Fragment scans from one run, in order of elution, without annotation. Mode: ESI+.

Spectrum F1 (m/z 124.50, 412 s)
118.0853 100
58.0651 62
114.0900 54
59.0485 25
65.0383 21
121.0294 18
59.0709 17
73.0636 16
70.0642 14
72.0803 11
77.0376 10
55.0529 10
69.0707 9
79.0527 9
100.0765 9
116.0674 9
122.0954 9
94.0651 8

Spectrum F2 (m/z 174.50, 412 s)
162.1127 100
149.0231 98
135.0446 63
157.0954 52
70.0634 48
105.0686 47
163.1148 45
91.0521 42
163.0396 40
93.0623 38
124.0481 37
77.0374 34
161.0938 33
117.0589 32
120.0775 32
170.0985 31
73.0646 29
133.0621 29

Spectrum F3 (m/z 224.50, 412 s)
188.0718 100
146.0611 62
205.1600 48
149.0235 44
118.0657 31
120.0804 23
144.0808 21
207.1108 20
159.0654 19
189.0755 18
117.0726 16
220.1843 14
145.1047 12
133.0981 12
177.0536 11
143.0733 11
119.0791 10
203.0546 10

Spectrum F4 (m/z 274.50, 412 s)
149.0240 100
150.0267 13
133.0835 11
205.0855 11
89.0583 6
177.1107 6
166.0853 5
261.1301 5
120.0819 4
237.1629 4
270.2817 4
121.0284 3
195.1134 3
271.1887 3
265.1571 3
57.0683 3
221.1252 3
167.0937 3

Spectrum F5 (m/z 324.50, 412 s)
321.1296 100
163.0945 75
207.1207 59
305.1562 51
283.1753 50
297.1549 46
251.1477 42
133.0849 42
89.0595 37
290.1832 36
209.1021 29
319.1378 29
247.1390 28
308.1958 27
322.1346 27
87.0429 27
131.0693 25
59.0488 22

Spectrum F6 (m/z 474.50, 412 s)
341.0175 100
465.1698 81
445.1216 81
429.0915 64
453.1713 55
467.1934 47
446.1206 44
326.0382 38
207.0326 37
459.1778 36
147.0666 36
462.2655 36
463.1610 35
451.2095 33
447.1183 32
369.1209 32
430.0915 28
461.2731 27

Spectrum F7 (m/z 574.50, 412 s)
561.2671 100
555.2170 93
559.2465 47
569.2151 45
571.2411 38
562.2720 35
556.2771 32
553.2397 32
505.3043 26
559.3082 21
567.2189 20
557.2205 19
557.2848 19
560.2527 18
563.2728 17
565.2214 12
560.3183 12
551.2168 11

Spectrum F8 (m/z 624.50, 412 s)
616.3684 100
610.1846 48
611.1919 39
617.3699 39
355.0699 38
612.1832 33
611.2645 31
618.3738 21
601.2480 20
614.3512 20
613.1913 18
221.0827 18
615.2639 16
606.3273 16
617.2581 15
614.1862 13
610.3080 13
531.3251 12

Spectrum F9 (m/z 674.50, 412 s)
654.3329 100
656.3597 82
672.3335 53
670.3171 51
655.3240 36
657.3557 36
671.3159 24
659.2889 19
616.3746 19
429.0890 15
617.3664 13
661.2990 11
658.3699 11
652.3044 10
657.2540 9
638.3477 9
663.2513 9
430.0925 8

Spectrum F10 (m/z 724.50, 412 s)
710.2802 100
703.3010 76
719.3847 65
701.2452 59
721.3998 58
712.2973 57
702.2711 54
719.3026 53
714.3483 52
701.3062 45
717.3116 43
642.3828 40
710.4570 40
701.3515 40
711.2910 38
707.4197 38
695.4063 37
654.3249 36

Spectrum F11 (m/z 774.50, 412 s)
764.4217 100
765.4272 66
766.4132 65
767.4260 50
750.4318 49
759.2070 49
760.2318 48
758.2346 41
761.2323 38
763.3355 31
752.4756 24
739.4080 24
751.4565 23
429.0952 22
755.3649 22
761.3498 22
757.3201 22
752.3591 20

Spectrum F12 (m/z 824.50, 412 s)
821.2960 100
810.3735 93
809.4203 82
596.5156 71
817.4989 69
810.4355 65
749.4210 60
814.4107 55
805.3110 54
816.4498 48
812.3990 48
112.8932 45
813.4462 45
803.3616 41
806.5012 41
820.3810 34
818.5168 34
815.3441 34

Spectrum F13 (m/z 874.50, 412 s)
861.5060 100
112.8926 39
865.5065 35
862.5069 33
867.4031 27
870.3856 22
510.5663 21
868.4849 21
860.2649 19
852.3995 19
552.5573 17
673.3140 16
863.5352 14
114.8906 14
855.3088 14
851.2495 14
872.7269 11
865.3746 11

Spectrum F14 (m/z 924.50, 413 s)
915.4593 100
908.4387 96
905.5253 90
910.2438 87
909.9546 81
907.2728 73
909.2944 72
918.5118 69
920.4899 64
908.8818 64
902.5264 63
903.3550 63
924.4880 55
911.2635 55
206.9856 54
921.9883 50
921.4760 45
906.2521 45

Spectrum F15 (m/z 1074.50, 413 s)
1070.1952 100
1072.3030 44
1070.3893 44
1070.9993 44
1065.3866 44
1059.3934 44
1055.4899 44
1013.3774 43
1065.2438 33
1051.1586 33
1019.2258 33
894.2817 30
112.8916 25
1071.2396 22
1062.0795 22
1061.4445 22
1060.5337 22
206.9817 22

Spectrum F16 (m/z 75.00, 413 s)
59.0512 100
69.0440 26
60.0485 13
53.0018 10
67.0539 9
55.0532 8
58.0281 6
73.0656 6
61.0270 6
60.0815 6
58.8653 6
58.0641 6
61.0397 5
53.0376 5
70.0649 5
72.0806 4
71.0525 4
51.0227 3

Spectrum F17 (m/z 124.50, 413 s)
118.0863 100
58.0655 82
114.0911 75
59.0494 42
65.0389 26
59.0729 21
121.0300 19
55.0537 17
70.0659 17
79.0559 15
73.0659 14
72.0819 14
67.0537 14
91.0553 13
119.0907 11
117.0809 11
69.0714 11
77.0385 11

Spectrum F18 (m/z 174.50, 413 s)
149.0230 100
162.1127 89
135.0460 64
157.0968 46
163.0394 45
105.0687 45
103.0437 44
135.0979 41
143.0709 37
59.0494 34
115.0557 34
70.0639 33
91.0509 31
163.1226 31
84.0789 31
133.0641 31
89.0581 29
159.1069 28

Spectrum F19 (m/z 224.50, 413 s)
188.0715 100
146.0612 65
118.0665 34
205.1583 31
149.0256 19
189.0740 19
144.0818 19
145.1010 12
220.1839 11
207.1137 11
170.0607 10
60.0812 9
147.0638 9
143.0733 9
203.0569 9
120.0835 8
115.0553 7
117.0648 7

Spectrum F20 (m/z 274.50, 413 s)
149.0237 100
150.0263 15
205.0871 10
133.0857 9
226.0277 8
177.1115 6
89.0600 5
175.1075 5
166.0849 5
255.1701 4
221.1121 4
253.1645 4
261.1216 4
121.0285 3
239.1485 3
120.0818 3
258.1100 3
270.2788 3

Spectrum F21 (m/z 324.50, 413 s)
321.1287 100
163.0947 85
305.1558 68
283.1744 57
308.1952 49
207.1217 48
188.0696 47
319.1367 43
290.1834 43
297.1533 43
251.1465 42
89.0579 40
131.0689 35
133.0846 35
177.1097 32
247.1422 31
175.0941 29
253.1277 26

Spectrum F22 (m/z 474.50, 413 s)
445.1172 100
341.0180 87
467.2007 71
465.1654 71
453.1703 55
429.0884 50
451.1838 49
446.1228 39
221.0838 30
462.2570 30
463.1567 30
461.2748 29
447.1167 28
342.0163 28
460.2388 25
455.1827 25
147.0660 25
281.0542 24

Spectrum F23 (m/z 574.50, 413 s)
561.2619 100
555.2341 79
559.2672 72
557.2697 57
562.2702 42
553.2320 39
569.2234 33
505.3042 33
571.2440 31
563.2680 27
556.2396 23
551.2104 23
556.2898 22
572.3481 21
417.2172 17
560.2518 16
506.3027 15
558.2688 14

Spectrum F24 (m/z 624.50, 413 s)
616.3676 100
610.1816 59
611.1813 53
617.3727 39
355.0694 35
612.1785 29
614.3500 26
601.2455 23
617.2674 19
611.2615 18
613.1901 17
356.0728 15
612.3094 14
622.2978 14
614.1949 13
618.3643 13
613.2596 13
616.2738 13

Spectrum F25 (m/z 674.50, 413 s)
654.3373 100
656.3594 81
672.3425 52
655.3463 40
657.3807 29
670.3280 28
671.3369 17
659.2906 15
657.2749 14
658.3737 12
616.3768 12
638.3562 11
660.2938 10
668.3590 8
429.0904 7
653.3785 7
659.3818 6
658.2913 6

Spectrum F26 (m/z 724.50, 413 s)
703.3020 100
713.2738 83
701.2963 78
719.3882 74
710.2476 71
710.3679 67
705.3019 62
714.3279 54
722.3873 45
715.3433 42
708.3762 40
708.2958 40
719.2667 38
704.3184 35
713.4016 34
717.2990 31
714.4395 31
709.4419 31

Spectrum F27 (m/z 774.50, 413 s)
764.4214 100
765.4236 82
754.3956 64
766.4265 61
767.4271 38
758.2300 38
751.4372 38
761.3141 35
753.4095 35
769.4419 34
770.5124 31
760.2294 30
757.3759 29
755.3564 29
756.3914 23
750.4265 23
759.2343 21
760.3104 21

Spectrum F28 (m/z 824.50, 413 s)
811.3673 100
821.4117 60
810.4731 58
808.3959 53
805.2960 40
809.4520 40
813.0883 35
751.4269 34
807.4460 32
749.4138 29
821.1783 25
812.4521 25
805.2426 25
817.2845 23
814.4633 23
112.8932 22
801.4868 22
822.3524 20

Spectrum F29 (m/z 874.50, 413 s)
861.5229 100
862.5312 70
857.3681 29
867.4761 24
863.4460 24
872.3523 24
863.5381 22
868.4096 18
838.4106 18
822.3199 18
855.4336 16
630.4875 15
870.4513 15
869.3878 15
867.5746 12
866.3832 12
864.4950 10
863.2498 10

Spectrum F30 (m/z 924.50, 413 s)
922.0126 100
902.5315 62
903.2965 62
919.4633 50
903.4705 49
908.2542 43
910.2516 37
908.4598 34
917.2463 31
901.6249 31
778.3428 26
920.5223 25
907.0695 25
824.2893 24
752.3098 23
112.8932 22
920.4013 19
918.4658 19

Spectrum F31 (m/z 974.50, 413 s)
972.5958 100
953.4783 61
962.5522 51
968.3403 48
898.2865 46
961.5099 41
860.2938 39
967.8745 27
967.2947 27
967.4352 27
964.4506 27
961.3392 27
958.2766 27
954.6664 27
900.6838 26
888.2914 26
792.4578 25
206.9840 24

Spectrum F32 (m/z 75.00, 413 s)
59.0507 100
69.0454 17
53.0026 11
70.0644 9
60.0472 9
55.0542 8
73.0670 6
53.0380 5
60.0818 5
58.8696 5
61.0385 4
72.0825 4
54.0395 3
72.0451 2
56.0522 2
61.0263 2
67.0534 2

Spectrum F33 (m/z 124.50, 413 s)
118.0859 100
58.0644 52
114.0906 46
59.0482 35
73.0624 18
59.0710 17
65.0372 14
121.0284 13
79.0541 11
72.0799 9
55.0534 8
70.0639 8
77.0373 8
69.0688 7
108.0769 7
51.0235 7
91.0535 6
115.0557 6

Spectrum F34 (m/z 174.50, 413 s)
162.1129 100
118.0666 85
149.0250 83
93.0676 74
135.0466 54
143.0727 53
91.0539 51
70.0663 51
65.0401 50
144.0762 48
84.0808 45
128.0662 44
59.0496 40
107.0513 37
105.0722 37
146.0643 37
79.0545 36
115.0536 36

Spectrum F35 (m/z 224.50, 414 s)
188.0709 100
146.0596 78
118.0649 45
144.0802 24
205.1593 22
189.0747 20
149.0238 18
170.0583 16
60.0811 13
147.0623 12
117.0620 10
143.0724 10
119.0685 9
207.1151 7
115.0538 7
145.0884 6
130.0640 6
220.1850 6

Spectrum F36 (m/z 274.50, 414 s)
149.0234 100
150.0252 15
205.0822 9
89.0610 7
133.0862 7
261.1262 6
121.0275 5
120.0806 5
136.0747 4
211.0552 4
57.0708 3
175.1115 3
264.0944 3
177.1096 3
201.0485 3
166.0882 3
255.1729 3
129.0653 3

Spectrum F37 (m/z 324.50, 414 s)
321.1300 100
305.1566 73
207.1237 71
163.0966 70
247.1420 67
297.1593 65
319.1396 60
251.1501 56
283.1748 53
188.0697 50
290.1880 50
133.0856 50
308.2015 47
131.0699 38
291.1954 30
209.1036 30
89.0580 29
239.1504 28

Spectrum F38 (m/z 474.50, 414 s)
445.1196 100
341.0186 84
429.0876 66
465.1630 65
446.1191 42
467.1912 37
221.0833 33
453.1660 33
451.1649 32
461.2823 30
447.1189 30
342.0204 29
455.1859 29
462.1492 28
207.0319 26
369.1223 26
457.2519 21
466.1483 21

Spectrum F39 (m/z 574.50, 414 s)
561.2666 100
555.2224 69
559.2831 64
569.2165 47
562.2726 43
557.2213 32
571.2314 30
505.3004 22
560.2578 22
553.2411 21
563.2669 19
556.2896 18
543.2570 17
557.2948 15
572.3361 14
545.2769 14
565.2571 13
558.2491 11

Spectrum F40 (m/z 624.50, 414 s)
616.3734 100
610.1846 46
611.1874 35
617.3759 34
355.0715 26
612.1811 23
617.2696 23
615.2578 21
611.2748 21
614.3603 18
601.2439 18
618.3705 12
356.0774 11
608.3071 9
603.2690 9
610.3137 9
612.3499 9
613.1826 9

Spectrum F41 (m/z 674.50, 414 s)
654.3453 100
656.3619 89
672.3427 63
655.3330 54
670.3324 51
657.3728 48
671.3218 28
659.3278 20
616.3770 17
666.3255 13
668.3525 12
429.0905 11
652.3289 11
653.3631 10
657.2560 9
661.3015 9
669.3538 8
658.3605 8

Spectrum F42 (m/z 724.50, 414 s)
703.2880 100
701.2733 100
704.3074 66
717.2622 63
717.4221 56
710.2802 49
707.1493 49
702.3074 46
706.3317 43
708.3239 43
716.3425 41
710.3713 41
715.2775 33
719.3533 32
722.3085 30
713.4225 30
715.3336 28
713.2776 28

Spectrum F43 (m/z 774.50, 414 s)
765.4144 100
758.2224 81
766.4183 60
767.4293 60
759.2189 60
764.4389 53
760.2174 43
769.4048 38
771.4054 31
761.2288 30
750.4333 30
759.3047 29
768.4312 28
764.2132 28
755.3661 27
760.3416 26
769.4927 26
756.4841 26

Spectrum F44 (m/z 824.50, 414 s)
818.1863 100
809.4446 89
814.3895 80
813.4147 79
810.4096 79
802.3281 69
807.4837 66
812.3904 56
817.4755 53
820.4510 53
815.3691 46
803.3266 46
821.2934 43
806.3741 43
819.4108 40
819.5078 40
815.2401 33
809.2832 33

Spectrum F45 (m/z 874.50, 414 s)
861.5233 100
862.5378 33
852.4359 23
863.5413 22
851.3557 20
870.4584 19
867.4664 17
861.2799 17
746.3882 16
866.3063 15
872.3737 13
851.0980 13
836.3306 12
776.3462 12
554.5680 12
869.4349 11
862.3371 11
860.4098 11

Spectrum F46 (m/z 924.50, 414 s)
902.5602 100
906.5541 96
908.2693 91
920.4694 65
904.5873 64
921.9975 59
910.2734 58
907.1893 58
906.2361 52
909.2826 49
908.3967 45
903.5293 45
112.8984 45
917.5239 39
919.5203 29
913.3724 29
920.3884 26
913.5291 26

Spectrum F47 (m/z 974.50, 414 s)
972.6027 100
967.2070 71
967.5080 62
880.3374 50
960.4779 47
950.5890 39
970.9613 37
966.5139 36
967.5477 32
770.3785 28
969.4305 26
967.9536 26
206.9787 25
112.8952 22
788.3656 21
969.5360 21
961.5319 21
954.4594 21

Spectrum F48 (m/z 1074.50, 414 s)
1061.7125 100
1056.4916 84
894.2911 61
1072.2579 45
1070.2150 45
1068.2938 45
1059.3119 44
1055.7598 44
1008.9148 43
646.4380 35
1070.4967 33
1066.7389 33
1065.4569 33
1056.6431 33
1043.3265 33
112.8949 33
322.0207 24
1070.1317 22

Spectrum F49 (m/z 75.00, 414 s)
59.0494 100
69.0435 29
61.0341 12
53.0006 8
57.0559 7
53.0365 6
58.8686 6
60.0776 5
60.0462 5
70.0649 5
56.0496 3
65.0368 3
55.0526 3
50.0159 2
67.0546 2
58.0652 2
51.0234 2
72.0792 2

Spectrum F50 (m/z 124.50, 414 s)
118.0867 100
58.0655 69
59.0495 46
114.0914 37
73.0659 31
59.0732 28
91.0545 26
65.0390 24
72.0810 23
107.0773 22
79.0556 19
70.0664 18
93.0609 18
69.0706 16
77.0394 16
109.0106 13
55.0540 13
119.0902 13

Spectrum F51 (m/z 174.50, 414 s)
162.1118 100
149.0228 94
135.0427 64
146.0614 57
118.0620 48
163.0404 45
84.9579 40
133.0655 40
143.0737 39
157.0952 37
70.0638 35
121.0265 34
135.1149 33
115.0535 33
165.0844 32
131.0736 32
145.0620 32
163.1210 31

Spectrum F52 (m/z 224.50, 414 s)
188.0719 100
146.0610 76
118.0662 44
144.0823 25
170.0620 21
189.0744 17
205.1603 15
130.0671 14
143.0746 14
149.0242 13
147.0650 13
115.0554 11
142.0677 10
60.0804 9
117.0636 9
145.0917 8
119.0687 7
159.0660 7

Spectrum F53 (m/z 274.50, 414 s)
149.0240 100
150.0284 11
205.0899 6
121.0269 5
203.1057 4
269.1251 4
133.0874 4
120.0812 3
136.0781 3
89.0608 3
265.1587 3
201.0503 2
233.1941 2
210.0546 2
226.0309 2
253.1575 2
255.1753 2
175.1045 2

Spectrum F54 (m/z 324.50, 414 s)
321.1325 100
305.1600 82
247.1473 73
283.1786 63
251.1515 58
163.0976 58
207.1221 51
297.1568 46
188.0716 45
133.0856 39
305.1108 36
308.1975 35
290.1906 34
89.0604 33
209.1029 27
319.1376 26
239.1520 25
177.1138 25

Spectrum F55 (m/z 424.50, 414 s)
405.1544 100
404.2258 34
406.1636 26
407.1601 23
409.2064 22
420.1902 22
419.1348 19
401.2415 19
422.1785 18
351.2018 18
411.2197 16
403.1580 15
405.2129 14
418.2306 14
219.1241 14
421.1877 13
133.0842 13
195.1208 12

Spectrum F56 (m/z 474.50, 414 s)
445.1186 100
341.0187 91
429.0881 72
465.1585 71
446.1221 58
467.1768 55
430.0901 40
462.2574 36
453.1789 36
369.1196 33
463.1631 32
447.1149 31
469.1787 30
455.1923 29
461.2766 29
431.0889 28
451.1592 28
295.1022 27

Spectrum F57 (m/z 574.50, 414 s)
561.2668 100
555.2270 92
559.2523 56
562.2676 54
569.2122 53
557.2529 42
571.2285 37
556.2868 27
559.3073 26
567.2116 25
572.3368 23
556.2405 21
553.2455 21
505.3005 21
564.3218 21
563.2650 16
560.3000 16
551.3280 16

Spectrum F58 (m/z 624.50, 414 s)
616.3693 100
610.1825 60
611.1885 45
617.3726 41
355.0674 34
612.1819 33
615.2630 26
614.3580 21
611.2809 20
618.3771 17
601.2560 17
613.1898 17
617.2832 15
356.0673 13
221.0847 13
613.2581 10
531.3066 10
606.3281 10

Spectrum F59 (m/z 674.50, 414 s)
656.3612 100
654.3408 100
672.3426 63
657.3694 45
670.3203 40
655.3333 39
616.3777 29
671.3259 21
429.0872 19
661.2791 18
658.3376 15
662.3962 15
669.3666 14
430.0855 13
617.3728 13
659.3099 12
669.2573 11
660.2604 9

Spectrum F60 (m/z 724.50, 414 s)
703.3115 100
709.3505 71
715.3217 59
721.3517 48
710.2470 44
713.3727 40
717.4077 38
719.3105 38
707.3131 38
712.2752 37
705.2523 37
716.4238 36
710.2897 36
718.3036 33
722.3956 32
710.4229 31
701.2927 31
722.3318 29

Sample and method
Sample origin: Homo sapiens
MS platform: TripleTOF 5600+
Sample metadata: clinical group: NASH with hepatocellular carcinoma; method: SWATH positive mode; material: serum
Study: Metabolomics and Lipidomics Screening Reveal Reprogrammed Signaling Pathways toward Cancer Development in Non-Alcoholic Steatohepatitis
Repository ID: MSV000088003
